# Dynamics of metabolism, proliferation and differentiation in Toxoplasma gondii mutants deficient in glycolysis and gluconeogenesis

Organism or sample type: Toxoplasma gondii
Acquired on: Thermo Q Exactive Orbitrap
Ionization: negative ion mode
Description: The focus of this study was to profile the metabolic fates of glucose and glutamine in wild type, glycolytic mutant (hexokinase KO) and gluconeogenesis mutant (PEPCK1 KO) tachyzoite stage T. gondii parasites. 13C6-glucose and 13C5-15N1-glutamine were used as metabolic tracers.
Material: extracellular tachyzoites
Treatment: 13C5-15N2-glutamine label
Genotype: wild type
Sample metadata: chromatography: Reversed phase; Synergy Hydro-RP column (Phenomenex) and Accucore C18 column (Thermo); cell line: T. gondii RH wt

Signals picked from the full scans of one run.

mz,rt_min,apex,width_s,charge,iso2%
267.848,3.65,8.9e4,440,-,-
337.104,3.67,6.6e4,9,-,-
104.024,3.67,8.1e4,3,-,-
221.842,3.68,1.5e5,439,-,-
121.028,3.68,1.5e5,37,-,-
134.048,3.71,1.9e5,2,-,-
433.140,3.71,3.9e4,8,-,-
134.048,3.75,1.5e5,1,-,-
134.048,3.77,1.7e5,1,-,-
364.149,3.77,3.5e4,9,-,-
291.102,3.78,1.6e5,13,-,-
343.171,3.79,1.0e5,10,1,-
134.048,3.81,1.7e5,3,-,-
305.118,3.82,1.6e5,10,-,-
127.039,3.82,1.0e5,266,-,-
104.024,3.83,1.3e5,15,-,-
144.066,3.85,1.0e5,43,-,-
229.119,3.85,1.6e5,13,1,-
137.023,3.88,1.3e5,40,-,-
134.048,3.91,1.5e5,3,-,-
121.028,3.91,1.3e5,6,-,-
134.048,3.92,1.9e5,1,-,-
118.040,3.96,4.5e4,28,-,-
419.022,3.96,4.6e4,9,-,-
387.085,3.96,1.2e5,11,-,-
117.055,3.96,9.4e4,68,-,-
146.960,3.96,8.4e4,85,-,-
321.093,3.98,2.5e5,11,-,-
134.048,3.98,1.7e5,5,-,-
316.152,3.98,9.4e4,11,-,-
207.931,3.98,2.8e5,527,-,-
122.024,3.98,1.6e5,13,-,-
126.904,3.98,1.3e5,2,-,-
399.038,3.98,4.1e4,9,-,-
403.049,3.99,4.1e4,11,-,-
377.056,4.00,1.0e5,11,1,-
341.079,4.00,5.3e4,8,-,-
322.096,4.00,4.2e4,7,-,-
357.178,4.00,5.4e4,10,-,-
479.939,4.00,3.4e4,7,-,-
121.028,4.01,1.4e5,9,-,-
198.808,4.01,9.6e4,110,-,-
126.904,4.02,1.4e5,33,-,-
379.053,4.02,3.9e4,10,-,-
134.048,4.06,1.5e5,3,-,-
122.024,4.08,1.5e5,3,-,-
152.059,4.08,1.3e5,117,-,-
116.927,4.08,1.1e5,13,-,-
122.024,4.12,1.4e5,1,-,-
134.048,4.12,1.4e5,4,-,-
122.024,4.14,1.5e5,13,-,-
137.023,4.15,1.3e5,24,-,-
208.061,4.17,4.3e4,13,-,-
134.048,4.17,1.3e5,3,-,-
207.051,4.18,2.7e5,693,-,-
489.221,4.19,5.4e4,7,-,-
106.040,4.20,4.6e4,24,-,-
239.903,4.22,5.4e4,428,-,-
134.048,4.23,1.3e5,4,-,-
415.184,4.25,7.3e4,11,-,-
144.044,4.26,1.2e5,20,-,-
152.978,4.29,6.2e4,260,-,-
121.028,4.29,1.3e5,18,-,-
116.927,4.29,1.0e5,6,-,-
330.167,4.29,5.4e4,23,-,-
144.044,4.30,1.0e5,6,-,-
236.930,4.33,3.6e4,34,-,-
128.034,4.34,1.7e5,36,1,-
134.048,4.34,1.6e5,4,-,-
203.082,4.36,1.8e5,8,1,-
349.013,4.36,7.5e4,10,-,-
271.070,4.37,1.2e5,10,1,-
411.128,4.37,3.9e4,6,-,-
131.070,4.37,1.4e5,36,-,-
374.157,4.37,7.6e4,10,-,-
122.024,4.43,1.5e5,6,-,-
415.202,4.45,4.1e4,13,-,-
429.200,4.49,5.2e4,10,-,-
424.167,4.58,3.7e4,16,-,-
441.137,4.58,1.1e5,10,-,-
286.141,4.58,6.9e4,11,-,-
462.115,4.59,5.4e4,10,1,-
122.024,4.61,1.5e5,15,-,-
126.904,4.62,1.4e5,14,-,-
123.945,4.76,4.3e4,199,-,-
122.024,4.77,1.5e5,5,1,-
116.927,4.77,1.1e5,32,-,-
126.904,4.80,1.3e5,6,-,-
146.960,4.80,7.8e4,20,-,-
399.189,4.85,8.0e4,13,-,-
300.157,4.94,2.0e5,12,1,-
373.173,4.95,6.9e4,10,1,-
358.162,4.96,4.8e4,9,-,-
117.055,4.96,8.9e4,70,-,-
274.084,4.98,9.7e4,10,-,-
126.904,5.03,1.3e5,11,-,-
172.097,5.03,4.0e4,14,-,-
165.018,5.06,8.8e4,1,-,-
455.098,5.08,6.3e4,11,-,-
116.927,5.10,1.1e5,33,-,-
